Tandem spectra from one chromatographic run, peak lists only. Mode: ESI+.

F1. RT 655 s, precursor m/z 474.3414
strong, over 40%: 474.341 | medium, 10 to 40%: 208.044 | weak, up to 10%: 209.050, 210.054

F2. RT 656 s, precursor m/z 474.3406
strong, over 40%: 474.341 | medium, 10 to 40%: 208.044 | weak, up to 10%: 209.051, 210.055

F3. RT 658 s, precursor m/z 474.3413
strong, over 40%: 474.341 | medium, 10 to 40%: 208.044 | weak, up to 10%: 209.051, 210.053

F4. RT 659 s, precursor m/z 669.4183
strong, over 40%: 669.418 | weak, up to 10%: 135.115, 149.133, 159.116, 161.137, 187.148, 226.953, 282.283, 311.298, 323.273, 326.213, 341.284, 416.314, 666.654, 667.623

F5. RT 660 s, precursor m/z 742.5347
strong, over 40%: 742.535 | medium, 10 to 40%: 460.282, 701.517 | weak, up to 10%: 419.256, 461.287, 474.336, 703.508, 739.518, 740.168, 740.519, 740.589, 740.841

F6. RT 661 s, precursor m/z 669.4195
strong, over 40%: 669.419 | weak, up to 10%: 135.119, 158.971, 163.147, 175.149, 177.166, 189.164, 201.171, 245.191, 311.295, 312.304, 323.272, 324.280, 341.283, 416.317, 417.321, 666.606, 667.523, 667.603

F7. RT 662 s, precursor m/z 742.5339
strong, over 40%: 742.535 | medium, 10 to 40%: 460.281, 701.509, 740.508 | weak, up to 10%: 461.288, 607.476, 615.492, 703.522, 739.010, 739.552, 740.167, 740.837

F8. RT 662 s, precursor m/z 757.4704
strong, over 40%: 757.471 | weak, up to 10%: 689.504, 701.509, 702.506, 754.847, 755.192, 755.512

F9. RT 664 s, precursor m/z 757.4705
strong, over 40%: 757.473 | weak, up to 10%: 689.503, 701.513, 702.516, 754.534, 754.857, 754.975, 755.505, 755.585

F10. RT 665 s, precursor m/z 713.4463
strong, over 40%: 713.445 | weak, up to 10%: 460.276, 711.434

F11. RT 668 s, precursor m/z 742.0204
strong, over 40%: 742.022 | medium, 10 to 40%: 460.282, 474.344, 581.365, 669.411, 703.522, 740.512 | weak, up to 10%: 625.390, 738.454

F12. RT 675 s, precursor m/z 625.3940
strong, over 40%: 622.028, 625.393 | medium, 10 to 40%: 623.034 | weak, up to 10%: 274.090, 276.104, 351.283, 370.186, 455.990, 475.996, 477.990, 540.008, 541.011, 558.013

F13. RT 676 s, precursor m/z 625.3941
strong, over 40%: 622.029, 625.392 | medium, 10 to 40%: 623.032 | weak, up to 10%: 274.092, 276.110, 331.957, 351.284, 370.183, 393.971, 413.977, 475.996, 477.993, 540.009, 541.006, 558.020

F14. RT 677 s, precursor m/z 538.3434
strong, over 40%: 282.281 | medium, 10 to 40%: 281.297, 283.283, 299.308, 538.345 | weak, up to 10%: 300.309

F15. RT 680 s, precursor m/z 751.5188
strong, over 40%: 751.513 | medium, 10 to 40%: 583.462, 748.517, 749.006 | weak, up to 10%: 327.231, 584.474, 669.422, 670.415, 703.538, 704.525, 749.506

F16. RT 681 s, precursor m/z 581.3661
strong, over 40%: 581.366 | medium, 10 to 40%: 327.228 | weak, up to 10%: 155.067, 301.212, 302.216, 328.234, 579.345

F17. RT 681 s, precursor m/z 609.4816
strong, over 40%: 327.228 | medium, 10 to 40%: 328.231, 609.483 | weak, up to 10%: 329.232

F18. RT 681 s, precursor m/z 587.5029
strong, over 40%: 587.499 | medium, 10 to 40%: 301.211, 302.219, 305.245, 327.229, 328.231, 584.471 | weak, up to 10%: 329.235, 558.016, 584.385, 585.472, 585.549

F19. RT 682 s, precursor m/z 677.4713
strong, over 40%: 327.227, 609.483 | medium, 10 to 40%: 328.232, 610.488 | weak, up to 10%: 211.081, 611.493, 675.490, 675.599

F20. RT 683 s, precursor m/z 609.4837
strong, over 40%: 327.229 | medium, 10 to 40%: 328.233, 609.484 | weak, up to 10%: 339.283

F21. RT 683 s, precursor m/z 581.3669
strong, over 40%: 581.366 | medium, 10 to 40%: 327.227 | weak, up to 10%: 171.068, 282.278, 301.212, 302.217, 328.231, 579.495

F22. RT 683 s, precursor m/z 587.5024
strong, over 40%: 587.501 | medium, 10 to 40%: 327.228, 328.233, 584.471 | weak, up to 10%: 301.212, 302.220, 304.263, 305.244, 306.252, 584.380, 585.466

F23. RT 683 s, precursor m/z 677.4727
strong, over 40%: 327.228, 609.483, 610.486 | medium, 10 to 40%: 328.235 | weak, up to 10%: 611.483, 675.554

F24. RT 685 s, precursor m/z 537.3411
strong, over 40%: 537.340 | medium, 10 to 40%: 282.281 | weak, up to 10%: 281.298, 282.237, 283.284, 299.307, 300.309

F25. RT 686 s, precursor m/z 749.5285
strong, over 40%: 703.524, 704.528 | medium, 10 to 40%: 419.255, 705.531 | weak, up to 10%: 420.254, 609.482, 669.419, 670.420, 706.539

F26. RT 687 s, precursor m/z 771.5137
strong, over 40%: 703.523, 704.527 | medium, 10 to 40%: 419.256, 705.532 | weak, up to 10%: 420.254, 609.476, 706.543, 713.439, 768.621, 769.599

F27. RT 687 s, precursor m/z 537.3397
strong, over 40%: 537.341 | medium, 10 to 40%: 282.280 | weak, up to 10%: 111.043, 142.059, 281.297, 283.286, 284.290, 299.307, 300.309, 425.217, 535.320

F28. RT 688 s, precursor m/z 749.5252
strong, over 40%: 703.526, 704.525 | medium, 10 to 40%: 419.256 | weak, up to 10%: 327.224, 328.235, 420.257, 610.480, 669.420, 670.426, 704.467, 705.533, 706.531, 747.261

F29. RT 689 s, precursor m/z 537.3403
strong, over 40%: 537.340 | medium, 10 to 40%: 282.281 | weak, up to 10%: 199.101, 281.297, 283.285, 284.289, 299.306, 300.311, 301.312, 425.217, 535.340

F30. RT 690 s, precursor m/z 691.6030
strong, over 40%: 321.242, 691.600 | medium, 10 to 40%: 322.246 | weak, up to 10%: 407.322, 625.386, 689.584

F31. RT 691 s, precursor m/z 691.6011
strong, over 40%: 321.241, 691.601 | medium, 10 to 40%: 322.246 | weak, up to 10%: 226.955, 252.748, 625.399, 689.566

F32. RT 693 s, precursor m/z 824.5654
strong, over 40%: 824.559 | weak, up to 10%: 757.478, 821.535

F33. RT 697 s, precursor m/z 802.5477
strong, over 40%: 802.550 | weak, up to 10%: 226.951, 669.416, 713.450, 739.993, 757.464, 800.557

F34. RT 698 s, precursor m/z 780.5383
strong, over 40%: 780.536 | weak, up to 10%: 226.955, 277.220, 581.366, 625.395, 669.417, 670.422, 713.451, 714.447, 777.520, 778.869

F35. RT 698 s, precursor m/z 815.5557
strong, over 40%: 815.555 | weak, up to 10%: 669.415, 780.526, 781.040

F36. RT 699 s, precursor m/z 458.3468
strong, over 40%: 458.346 | weak, up to 10%: 158.965, 226.952, 456.274

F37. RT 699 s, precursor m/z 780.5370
strong, over 40%: 780.533 | weak, up to 10%: 355.071, 580.285, 713.448, 714.435

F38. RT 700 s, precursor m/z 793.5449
strong, over 40%: 793.542 | weak, up to 10%: 233.189, 363.184, 625.389, 669.408, 713.449, 714.445, 757.471, 759.007

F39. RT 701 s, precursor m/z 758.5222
strong, over 40%: 758.522 | weak, up to 10%: 226.949, 277.214, 625.389, 669.410, 670.416, 693.549, 702.450, 713.451, 714.440

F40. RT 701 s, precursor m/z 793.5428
strong, over 40%: 793.542 | weak, up to 10%: 278.219, 669.424, 713.440, 714.451, 757.472, 758.512

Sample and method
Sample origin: Homo sapiens
Mass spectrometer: maXis
Preparation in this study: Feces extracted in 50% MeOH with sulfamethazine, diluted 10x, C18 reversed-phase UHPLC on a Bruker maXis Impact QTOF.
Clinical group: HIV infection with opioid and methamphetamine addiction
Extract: 50% methanol
Treatment: with buffer
Material: feces
Method: C18 RP-UHPLC, Bruker maXis Impact
Study: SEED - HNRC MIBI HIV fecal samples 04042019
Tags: CMI, SEED, HIV, fecal, Human
Repository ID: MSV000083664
